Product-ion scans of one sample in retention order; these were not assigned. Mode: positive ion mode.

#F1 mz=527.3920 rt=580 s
89.063 [91]
109.034 [69]
112.060 [92]
132.106 [75]
136.079 [71]
137.064 [71]
147.107 [80]
155.992 [77]
184.900 [89]
193.130 [67]
222.112 [114]
245.093 [69]
245.118 [69]
247.139 [72]
248.093 [77]
311.128 [76]
371.237 [92]
393.288 [67]
485.393 [69]
501.845 [84]
525.365 [99]
527.390 [999]

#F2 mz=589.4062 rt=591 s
190.125 [62]
191.141 [52]
199.130 [999]
200.133 [205]
201.136 [69]
246.112 [68]
276.158 [61]
286.145 [53]
287.150 [49]
301.146 [79]
302.145 [53]
346.232 [52]
360.212 [63]
361.217 [48]
413.266 [154]
415.266 [53]
430.683 [47]
434.354 [47]
459.317 [60]
543.433 [49]
551.304 [56]
565.880 [62]

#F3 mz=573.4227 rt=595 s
97.035 [108]
98.957 [94]
107.052 [110]
177.085 [178]
193.089 [102]
193.116 [145]
197.132 [103]
241.070 [97]
247.101 [231]
248.130 [242]
266.139 [190]
359.229 [131]
360.212 [110]
361.224 [96]
393.233 [97]
427.348 [100]
461.291 [426]
462.293 [141]
463.305 [134]
479.076 [97]
512.371 [172]
573.425 [999]

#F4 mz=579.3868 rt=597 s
122.099 [77]
163.143 [72]
191.176 [88]
200.859 [77]
211.099 [122]
245.866 [82]
299.217 [92]
299.278 [77]
337.334 [88]
365.184 [79]
379.239 [74]
384.277 [74]
465.255 [116]
467.257 [187]
468.256 [114]
523.331 [96]
558.829 [79]
563.482 [77]
577.372 [381]
577.598 [185]
577.704 [104]
579.385 [999]

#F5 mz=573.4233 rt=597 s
165.112 [105]
180.001 [123]
202.137 [105]
203.124 [188]
247.103 [315]
248.086 [558]
248.112 [251]
266.132 [133]
266.181 [108]
267.136 [132]
297.130 [112]
318.177 [108]
331.240 [368]
359.222 [156]
377.244 [123]
400.249 [130]
460.261 [142]
461.297 [401]
462.305 [173]
465.248 [143]
571.428 [110]
573.424 [999]

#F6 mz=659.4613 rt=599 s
157.123 [98]
223.145 [113]
269.148 [113]
292.156 [65]
353.206 [133]
357.246 [96]
381.279 [72]
428.989 [65]
443.314 [74]
465.329 [151]
466.329 [98]
487.317 [80]
488.317 [66]
519.426 [80]
547.331 [181]
548.344 [127]
577.454 [197]
578.458 [96]
599.443 [335]
600.444 [122]
601.438 [68]
659.463 [999]

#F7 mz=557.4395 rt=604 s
86.019 [53]
124.093 [57]
124.998 [47]
133.051 [53]
157.096 [44]
165.084 [57]
168.989 [45]
177.993 [48]
221.080 [43]
242.839 [53]
277.061 [52]
296.116 [51]
301.214 [42]
345.793 [49]
415.274 [48]
431.289 [54]
514.423 [53]
515.331 [69]
536.224 [53]
554.369 [78]
555.516 [45]
557.440 [999]

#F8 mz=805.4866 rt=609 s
107.052 [165]
267.120 [173]
288.192 [191]
309.142 [165]
415.174 [999]
416.180 [290]
471.236 [722]
473.246 [238]
513.552 [160]
526.221 [167]
527.302 [902]
528.308 [609]
564.235 [275]
580.314 [157]
619.277 [199]
620.285 [191]
621.300 [167]
675.358 [160]
732.407 [186]
733.423 [162]
802.536 [199]
805.477 [275]

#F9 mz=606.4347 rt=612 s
123.116 [143]
137.094 [155]
138.134 [147]
144.063 [143]
176.065 [145]
225.074 [159]
231.177 [166]
239.163 [138]
268.192 [159]
276.161 [592]
277.159 [300]
297.263 [159]
304.156 [266]
322.166 [999]
323.165 [138]
324.176 [166]
434.295 [181]
494.274 [143]
571.490 [152]
595.348 [143]
603.402 [164]
604.406 [240]

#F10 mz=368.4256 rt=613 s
81.072 [168]
135.116 [87]
165.082 [89]
167.160 [97]
183.181 [71]
184.891 [71]
184.926 [117]
189.186 [127]
215.756 [97]
276.271 [109]
286.182 [75]
316.134 [93]
324.326 [234]
324.358 [123]
325.337 [113]
327.330 [46]
339.193 [145]
349.314 [105]
356.289 [109]
363.340 [89]
365.887 [52]
368.428 [999]

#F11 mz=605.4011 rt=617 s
135.040 [104]
161.060 [117]
197.076 [99]
207.067 [192]
215.140 [111]
225.074 [155]
233.127 [97]
251.204 [102]
271.228 [97]
308.144 [172]
309.142 [95]
315.229 [107]
414.265 [95]
489.298 [100]
490.318 [177]
492.977 [107]
493.276 [169]
547.393 [378]
601.460 [116]
602.433 [313]
603.411 [391]
605.401 [999]

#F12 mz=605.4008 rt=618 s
87.045 [96]
207.096 [159]
209.083 [135]
225.076 [207]
227.091 [193]
282.133 [99]
283.151 [143]
322.167 [132]
326.175 [105]
433.265 [120]
489.339 [101]
490.314 [255]
491.316 [205]
493.274 [175]
494.282 [124]
545.382 [127]
547.391 [145]
549.327 [103]
602.437 [999]
602.511 [93]
603.438 [661]
605.399 [763]

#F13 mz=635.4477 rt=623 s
87.051 [157]
164.003 [121]
175.038 [139]
178.027 [116]
184.890 [211]
199.129 [121]
226.954 [107]
242.846 [114]
251.048 [103]
363.175 [112]
391.217 [107]
401.280 [150]
410.209 [116]
411.199 [152]
419.237 [114]
427.129 [123]
521.308 [206]
525.324 [126]
632.408 [114]
633.436 [676]
633.572 [123]
635.448 [999]

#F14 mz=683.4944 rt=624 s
114.102 [172]
123.118 [154]
190.130 [164]
190.904 [156]
213.013 [197]
250.038 [179]
282.303 [166]
287.190 [166]
308.157 [202]
335.215 [205]
391.283 [238]
400.237 [236]
482.030 [161]
496.341 [154]
516.805 [159]
519.363 [999]
520.372 [394]
573.248 [161]
607.373 [172]
628.444 [197]
643.402 [174]
683.492 [717]

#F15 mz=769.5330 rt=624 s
87.051 [164]
169.051 [161]
200.236 [210]
244.098 [169]
251.127 [156]
258.159 [161]
288.161 [265]
312.693 [186]
345.215 [166]
370.789 [169]
371.244 [197]
389.209 [352]
417.257 [150]
421.251 [311]
439.146 [237]
490.385 [161]
603.401 [164]
657.420 [166]
765.159 [172]
766.546 [197]
766.634 [186]
769.530 [999]

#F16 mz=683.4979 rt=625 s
85.099 [128]
117.090 [126]
175.132 [140]
190.899 [136]
203.122 [132]
222.963 [147]
228.085 [128]
251.227 [128]
308.151 [239]
309.139 [172]
322.178 [126]
335.224 [170]
337.809 [161]
359.209 [126]
407.242 [142]
414.767 [136]
482.305 [140]
519.368 [999]
520.368 [161]
626.433 [134]
681.485 [182]
683.497 [773]

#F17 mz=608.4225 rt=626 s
87.044 [184]
88.960 [224]
154.076 [196]
191.039 [227]
215.137 [196]
281.292 [212]
282.272 [199]
309.327 [190]
310.314 [190]
311.211 [190]
327.334 [538]
330.242 [221]
354.343 [212]
390.262 [177]
415.391 [184]
423.198 [196]
537.549 [187]
565.562 [318]
565.696 [240]
605.415 [999]
606.415 [597]
608.418 [716]

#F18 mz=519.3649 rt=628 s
124.050 [79]
143.084 [78]
184.894 [69]
188.899 [78]
191.903 [73]
198.163 [93]
198.956 [71]
199.135 [86]
285.811 [74]
296.153 [74]
335.825 [83]
343.117 [77]
363.180 [75]
393.158 [82]
407.238 [142]
408.242 [300]
410.870 [69]
517.301 [106]
517.352 [130]
517.368 [79]
517.462 [95]
519.365 [999]

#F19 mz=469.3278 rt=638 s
123.116 [368]
133.993 [354]
136.083 [416]
137.085 [395]
142.123 [389]
154.086 [395]
175.040 [500]
176.068 [458]
194.018 [381]
209.152 [368]
233.974 [409]
284.814 [389]
294.132 [389]
329.172 [416]
332.218 [395]
383.194 [395]
426.793 [381]
458.920 [409]
465.349 [395]
466.341 [527]
467.203 [437]
469.325 [999]

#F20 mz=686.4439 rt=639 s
78.959 [292]
90.980 [283]
117.092 [252]
175.959 [292]
180.879 [274]
216.147 [378]
242.288 [247]
257.161 [320]
374.935 [243]
397.018 [243]
419.310 [247]
420.891 [257]
437.886 [261]
491.266 [292]
549.484 [540]
575.593 [247]
603.416 [261]
619.436 [247]
645.366 [257]
683.447 [598]
684.445 [427]
686.444 [999]

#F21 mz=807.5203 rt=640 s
73.059 [131]
86.107 [135]
87.049 [172]
175.035 [133]
203.126 [144]
233.172 [131]
237.132 [149]
261.167 [135]
311.250 [128]
336.922 [140]
336.988 [151]
367.013 [135]
368.186 [167]
417.240 [252]
451.916 [135]
468.091 [137]
475.371 [147]
747.506 [176]
748.516 [154]
803.556 [149]
805.512 [364]
807.522 [999]

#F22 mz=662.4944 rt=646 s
115.077 [148]
137.049 [186]
174.128 [145]
214.033 [140]
288.124 [173]
304.105 [138]
319.208 [148]
324.896 [145]
359.036 [143]
366.966 [145]
372.260 [178]
380.217 [168]
419.248 [138]
420.307 [143]
495.261 [166]
550.367 [199]
552.354 [385]
553.341 [191]
554.363 [158]
569.186 [150]
657.383 [148]
662.497 [999]

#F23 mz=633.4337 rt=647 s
107.965 [126]
162.053 [110]
176.071 [130]
193.012 [155]
232.915 [130]
253.122 [138]
274.977 [126]
285.016 [122]
291.112 [108]
310.308 [118]
330.257 [136]
408.480 [118]
412.924 [132]
424.746 [122]
439.369 [106]
459.308 [112]
521.306 [219]
585.057 [120]
630.589 [108]
631.123 [120]
631.406 [367]
633.432 [999]

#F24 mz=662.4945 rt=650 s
90.976 [112]
186.919 [108]
190.048 [106]
190.902 [104]
215.108 [106]
234.148 [120]
262.135 [129]
268.997 [112]
313.122 [118]
348.789 [120]
362.207 [104]
423.235 [110]
438.239 [110]
497.268 [150]
510.560 [122]
523.467 [112]
550.363 [152]
550.458 [114]
659.364 [114]
660.478 [315]
660.526 [118]
662.497 [999]

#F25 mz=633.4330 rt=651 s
140.966 [50]
176.066 [62]
177.062 [51]
177.122 [66]
217.066 [56]
222.972 [60]
224.071 [67]
226.953 [50]
305.171 [53]
348.185 [55]
409.187 [71]
411.196 [61]
430.287 [49]
465.249 [93]
521.310 [165]
522.310 [124]
523.316 [162]
524.333 [71]
630.394 [64]
631.390 [92]
631.592 [62]
633.434 [999]

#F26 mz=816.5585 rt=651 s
203.124 [79]
208.098 [77]
258.169 [75]
283.119 [138]
294.180 [112]
320.137 [77]
321.283 [72]
345.242 [82]
362.159 [123]
363.226 [72]
380.179 [75]
391.268 [71]
413.146 [71]
466.146 [128]
649.402 [74]
669.345 [85]
671.996 [70]
754.525 [113]
760.499 [90]
814.537 [452]
815.025 [241]
816.559 [999]

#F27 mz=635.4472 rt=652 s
99.082 [35]
126.887 [35]
184.890 [39]
216.917 [32]
219.120 [35]
310.380 [32]
311.305 [34]
335.103 [35]
366.437 [43]
441.804 [32]
449.168 [37]
467.256 [41]
521.308 [161]
522.320 [85]
523.321 [234]
523.375 [53]
524.330 [54]
525.324 [42]
617.472 [33]
632.675 [34]
633.432 [505]
635.447 [999]

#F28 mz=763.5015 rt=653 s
107.971 [434]
120.992 [487]
135.005 [434]
176.112 [440]
231.058 [408]
232.996 [487]
249.070 [454]
261.163 [394]
275.164 [434]
316.207 [460]
399.230 [394]
458.256 [434]
478.448 [578]
495.254 [414]
551.445 [401]
674.026 [394]
759.572 [999]
759.666 [421]
760.491 [460]
760.585 [605]
761.483 [532]
763.501 [999]

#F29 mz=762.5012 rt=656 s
164.012 [83]
167.982 [82]
200.117 [93]
205.089 [96]
229.113 [98]
262.173 [78]
296.005 [89]
302.201 [96]
316.957 [78]
336.218 [94]
405.198 [82]
494.345 [83]
524.401 [94]
545.393 [107]
553.377 [114]
640.464 [82]
759.406 [89]
759.564 [220]
760.498 [132]
760.538 [143]
760.571 [202]
762.499 [999]

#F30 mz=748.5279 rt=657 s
122.070 [119]
130.050 [110]
228.094 [153]
313.184 [242]
423.275 [121]
442.290 [130]
443.047 [114]
492.301 [118]
522.297 [118]
553.410 [296]
554.391 [337]
555.380 [118]
569.318 [112]
666.522 [159]
667.541 [290]
688.512 [315]
689.514 [203]
720.465 [114]
744.539 [159]
746.536 [146]
746.576 [109]
748.533 [999]

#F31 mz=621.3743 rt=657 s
88.113 [138]
95.096 [125]
118.093 [117]
121.081 [117]
122.098 [125]
176.064 [107]
264.199 [132]
284.808 [121]
313.182 [903]
313.218 [130]
314.184 [111]
315.191 [127]
360.004 [129]
390.045 [121]
403.756 [105]
553.386 [999]
554.395 [397]
555.383 [171]
573.354 [177]
616.954 [105]
619.364 [765]
619.433 [220]

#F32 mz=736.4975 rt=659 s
164.009 [461]
193.000 [161]
233.181 [137]
239.092 [332]
255.081 [154]
369.225 [178]
408.214 [157]
415.217 [144]
467.374 [251]
552.829 [141]
553.398 [287]
577.514 [420]
599.503 [431]
621.364 [157]
623.367 [141]
674.461 [157]
697.475 [401]
732.528 [189]
733.491 [551]
733.990 [214]
734.505 [718]
736.495 [999]

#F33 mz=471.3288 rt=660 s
88.990 [126]
146.910 [124]
162.052 [117]
163.001 [120]
172.037 [126]
176.074 [166]
184.890 [157]
197.112 [82]
213.034 [104]
219.068 [144]
269.046 [82]
270.983 [95]
319.113 [95]
345.139 [113]
350.139 [113]
425.320 [86]
426.296 [120]
431.327 [102]
468.342 [93]
469.336 [106]
469.392 [115]
471.333 [999]

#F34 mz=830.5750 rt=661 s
157.101 [122]
214.930 [82]
236.909 [82]
295.091 [100]
316.146 [91]
316.190 [95]
327.988 [85]
334.165 [202]
375.073 [91]
488.771 [84]
516.183 [87]
554.388 [81]
597.018 [85]
759.682 [95]
762.504 [183]
763.508 [175]
768.585 [82]
769.560 [79]
770.560 [150]
828.558 [242]
828.720 [103]
830.573 [999]

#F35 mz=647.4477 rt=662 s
149.061 [146]
165.057 [67]
190.121 [62]
193.050 [90]
211.060 [210]
229.070 [284]
230.075 [91]
258.153 [52]
286.141 [84]
303.152 [82]
304.151 [72]
318.178 [71]
350.159 [67]
363.178 [56]
423.207 [56]
475.301 [64]
490.358 [77]
501.251 [54]
535.325 [81]
536.327 [179]
587.426 [77]
647.445 [999]

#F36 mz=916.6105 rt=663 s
137.054 [130]
226.959 [163]
229.134 [147]
247.119 [126]
321.140 [105]
336.812 [105]
383.189 [136]
434.245 [114]
439.159 [108]
470.860 [132]
520.290 [114]
548.825 [120]
715.006 [101]
736.529 [136]
741.506 [101]
746.473 [103]
752.511 [124]
832.487 [105]
856.594 [120]
913.644 [120]
914.116 [126]
916.611 [999]

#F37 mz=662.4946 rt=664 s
105.006 [77]
107.965 [98]
132.984 [78]
135.003 [83]
153.091 [76]
200.962 [85]
338.025 [86]
338.160 [77]
342.988 [78]
374.076 [85]
380.203 [82]
393.216 [76]
448.301 [83]
477.002 [72]
534.305 [82]
548.337 [76]
550.367 [183]
551.346 [80]
576.356 [76]
576.995 [76]
601.453 [83]
662.498 [999]

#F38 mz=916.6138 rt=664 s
175.132 [141]
233.221 [123]
278.176 [129]
293.168 [129]
316.207 [159]
373.204 [123]
388.853 [123]
395.146 [120]
412.842 [120]
440.895 [127]
451.260 [125]
461.807 [141]
498.158 [141]
554.391 [116]
590.554 [116]
595.934 [152]
734.443 [125]
734.503 [118]
762.508 [123]
912.628 [143]
914.588 [202]
916.606 [999]

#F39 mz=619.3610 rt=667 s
123.120 [139]
140.073 [129]
175.148 [105]
176.066 [121]
192.037 [105]
240.921 [119]
287.136 [109]
326.797 [121]
338.050 [149]
340.247 [103]
351.154 [103]
381.937 [119]
418.138 [113]
464.991 [109]
558.983 [121]
573.368 [143]
610.331 [99]
616.562 [170]
617.409 [117]
617.526 [113]
617.571 [137]
619.362 [999]

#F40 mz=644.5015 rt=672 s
80.950 [189]
82.944 [209]
107.970 [174]
171.068 [177]
176.065 [221]
195.066 [310]
211.061 [442]
213.076 [999]
214.076 [283]
231.086 [466]
391.286 [645]
392.285 [377]
423.199 [295]
424.223 [277]
531.363 [215]
532.370 [203]
535.325 [371]
536.321 [339]
556.975 [177]
577.487 [192]
582.766 [183]
587.437 [180]

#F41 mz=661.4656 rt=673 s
153.091 [128]
158.972 [134]
162.052 [130]
195.141 [118]
208.133 [115]
214.167 [152]
220.093 [111]
225.073 [128]
252.869 [146]
294.166 [130]
377.190 [126]
397.252 [168]
482.223 [124]
507.332 [132]
510.566 [191]
542.350 [113]
549.345 [259]
550.340 [116]
575.379 [130]
601.465 [130]
659.461 [126]
661.465 [999]

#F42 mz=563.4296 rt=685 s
90.976 [180]
175.908 [137]
240.973 [101]
281.299 [127]
282.281 [251]
283.286 [150]
300.316 [101]
309.336 [206]
310.317 [191]
375.195 [112]
451.304 [139]
460.082 [109]
515.332 [191]
544.994 [112]
551.352 [109]
560.389 [206]
560.528 [135]
560.577 [133]
561.331 [581]
561.413 [178]
561.534 [152]
563.427 [999]

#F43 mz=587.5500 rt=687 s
63.980 [58]
84.045 [70]
148.934 [77]
158.977 [75]
184.924 [61]
199.139 [55]
207.034 [52]
216.924 [97]
219.019 [52]
226.950 [90]
242.007 [61]
279.163 [65]
281.000 [53]
290.686 [52]
352.797 [54]
459.324 [102]
519.287 [54]
548.017 [52]
557.370 [59]
585.347 [61]
585.602 [53]
587.551 [999]

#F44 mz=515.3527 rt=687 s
101.061 [175]
107.088 [149]
135.008 [156]
176.064 [347]
176.089 [110]
178.905 [129]
184.888 [101]
202.941 [163]
206.888 [152]
222.872 [181]
243.032 [186]
245.947 [140]
256.264 [122]
318.798 [101]
369.223 [101]
382.192 [110]
494.989 [119]
496.481 [122]
505.920 [135]
513.408 [184]
513.492 [119]
515.359 [999]

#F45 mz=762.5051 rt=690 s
87.042 [93]
132.985 [103]
167.980 [92]
175.138 [101]
185.990 [116]
203.126 [122]
216.925 [101]
224.009 [100]
224.095 [112]
226.949 [93]
242.025 [92]
270.966 [120]
308.915 [97]
358.125 [93]
380.285 [95]
395.265 [130]
506.253 [92]
720.459 [97]
758.541 [116]
759.542 [149]
760.568 [123]
762.506 [999]

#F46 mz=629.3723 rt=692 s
55.932 [72]
115.075 [72]
158.970 [98]
164.110 [63]
164.923 [65]
182.829 [57]
189.019 [66]
288.999 [59]
295.832 [63]
299.306 [62]
314.295 [59]
333.041 [83]
336.923 [58]
384.000 [69]
429.232 [57]
447.305 [59]
499.305 [58]
559.511 [58]
587.675 [56]
593.404 [61]
627.263 [113]
629.373 [999]

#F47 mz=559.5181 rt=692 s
132.994 [164]
142.033 [112]
170.995 [121]
184.078 [123]
190.924 [121]
193.089 [123]
226.947 [331]
245.074 [136]
285.724 [112]
337.158 [166]
338.168 [114]
357.146 [110]
411.261 [121]
418.184 [125]
419.237 [127]
449.287 [198]
449.399 [118]
493.286 [153]
504.435 [131]
515.324 [136]
557.493 [151]
559.516 [999]

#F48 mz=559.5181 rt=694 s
113.971 [100]
143.073 [89]
162.053 [201]
188.097 [107]
204.914 [125]
215.126 [123]
216.922 [114]
223.100 [119]
230.987 [94]
252.980 [116]
295.020 [103]
321.156 [91]
354.969 [110]
432.985 [93]
445.286 [105]
450.284 [93]
461.271 [93]
464.119 [100]
515.337 [208]
556.549 [125]
557.433 [132]
559.519 [999]

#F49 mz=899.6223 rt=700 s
87.045 [546]
106.968 [367]
186.126 [439]
197.107 [402]
200.121 [481]
201.175 [367]
203.133 [575]
205.252 [374]
215.143 [618]
229.146 [999]
258.167 [877]
287.183 [539]
291.221 [690]
320.214 [503]
345.224 [654]
563.231 [431]
564.229 [481]
619.292 [474]
883.081 [460]
894.364 [417]
897.613 [489]
899.628 [884]

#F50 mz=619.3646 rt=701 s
149.064 [200]
245.224 [92]
327.333 [130]
342.216 [136]
379.247 [142]
573.359 [139]
575.355 [83]
579.238 [148]
584.590 [130]
588.369 [130]
609.836 [111]
615.534 [136]
616.131 [96]
617.414 [253]
617.473 [92]
617.533 [123]
619.363 [999]

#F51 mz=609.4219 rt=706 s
81.081 [206]
87.045 [287]
88.076 [359]
117.086 [215]
204.132 [278]
211.167 [278]
213.014 [273]
221.085 [184]
239.090 [197]
243.081 [242]
266.918 [228]
280.263 [224]
293.679 [291]
299.297 [193]
313.203 [193]
327.333 [184]
422.942 [300]
517.308 [255]
606.375 [305]
606.410 [408]
606.890 [237]
609.421 [999]

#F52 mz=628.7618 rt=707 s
99.080 [137]
115.077 [130]
118.104 [148]
157.124 [137]
186.129 [128]
244.175 [267]
261.255 [135]
273.193 [153]
291.218 [128]
399.260 [128]
413.486 [139]
424.898 [135]
427.348 [137]
457.287 [171]
510.310 [128]
530.382 [433]
530.490 [128]
531.411 [148]
586.440 [999]
588.437 [130]
603.760 [135]
628.759 [388]

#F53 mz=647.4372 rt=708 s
177.109 [93]
183.068 [89]
193.117 [87]
197.112 [71]
216.928 [80]
395.001 [67]
399.240 [126]
475.306 [79]
492.457 [73]
577.482 [65]
601.481 [67]
604.947 [70]
608.421 [999]
609.326 [71]
609.419 [320]
610.428 [172]
611.206 [85]
615.022 [71]
636.699 [89]
645.205 [73]
645.492 [102]
647.432 [393]

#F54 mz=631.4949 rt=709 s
144.988 [86]
158.973 [110]
176.068 [101]
178.086 [108]
279.156 [95]
335.155 [86]
384.998 [95]
460.387 [92]
472.126 [95]
474.310 [999]
475.330 [235]
530.376 [435]
530.810 [86]
531.373 [189]
583.398 [105]
586.437 [114]
587.436 [158]
587.505 [90]
588.451 [95]
613.932 [119]
629.097 [97]
629.435 [101]

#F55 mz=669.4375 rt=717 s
90.978 [211]
114.124 [178]
115.079 [196]
117.093 [160]
134.049 [180]
158.996 [220]
179.991 [178]
200.949 [175]
226.954 [241]
231.029 [178]
314.870 [190]
325.076 [187]
365.131 [165]
409.768 [196]
425.374 [169]
441.302 [180]
468.214 [169]
539.235 [190]
563.365 [162]
573.489 [214]
667.646 [162]
669.440 [999]

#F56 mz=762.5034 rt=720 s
87.043 [101]
124.933 [61]
157.122 [73]
162.056 [59]
185.990 [104]
206.132 [70]
215.146 [84]
216.923 [70]
226.953 [94]
243.950 [69]
359.214 [68]
371.242 [69]
392.891 [61]
415.217 [80]
441.250 [63]
536.275 [82]
556.760 [62]
758.569 [108]
758.636 [87]
759.576 [82]
760.576 [64]
762.504 [999]

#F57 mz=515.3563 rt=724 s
80.948 [128]
90.982 [117]
140.969 [114]
165.059 [107]
176.066 [271]
182.891 [136]
184.888 [128]
210.048 [124]
215.018 [152]
245.078 [107]
270.957 [121]
285.123 [155]
322.125 [107]
378.934 [131]
399.276 [166]
468.235 [152]
471.299 [133]
473.260 [112]
480.985 [112]
511.380 [183]
512.496 [117]
515.359 [999]

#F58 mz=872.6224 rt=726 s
88.052 [128]
99.084 [141]
169.111 [121]
226.953 [283]
229.147 [128]
313.197 [138]
331.969 [123]
362.931 [380]
422.260 [151]
439.150 [149]
464.980 [123]
543.199 [147]
603.184 [128]
642.921 [128]
705.427 [134]
736.482 [175]
736.636 [143]
744.963 [169]
802.443 [147]
837.559 [136]
870.605 [141]
872.622 [999]

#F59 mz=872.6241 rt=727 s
87.043 [106]
158.964 [133]
162.052 [118]
216.069 [118]
226.955 [312]
243.937 [106]
252.121 [114]
286.158 [102]
299.148 [110]
420.093 [130]
437.202 [118]
503.749 [151]
511.349 [122]
567.989 [106]
600.872 [151]
638.517 [116]
733.084 [110]
736.498 [151]
812.621 [106]
833.025 [106]
870.611 [304]
872.622 [999]

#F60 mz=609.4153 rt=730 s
133.991 [171]
135.003 [137]
200.959 [119]
226.948 [78]
270.003 [70]
272.974 [71]
282.283 [80]
284.272 [70]
310.313 [116]
312.322 [69]
323.147 [78]
336.935 [187]
336.978 [73]
345.232 [101]
371.254 [67]
443.338 [67]
459.216 [67]
473.429 [74]
576.635 [74]
605.379 [84]
607.062 [85]
609.419 [999]

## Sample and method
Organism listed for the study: Homo sapiens
Acquired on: maXis
Preparation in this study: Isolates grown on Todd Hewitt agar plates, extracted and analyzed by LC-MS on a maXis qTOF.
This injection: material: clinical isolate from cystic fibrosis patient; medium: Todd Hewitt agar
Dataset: CF Strains Todd Hewitt Agar
Keywords: Cystic fibrosis, bacterial isolates
Accession: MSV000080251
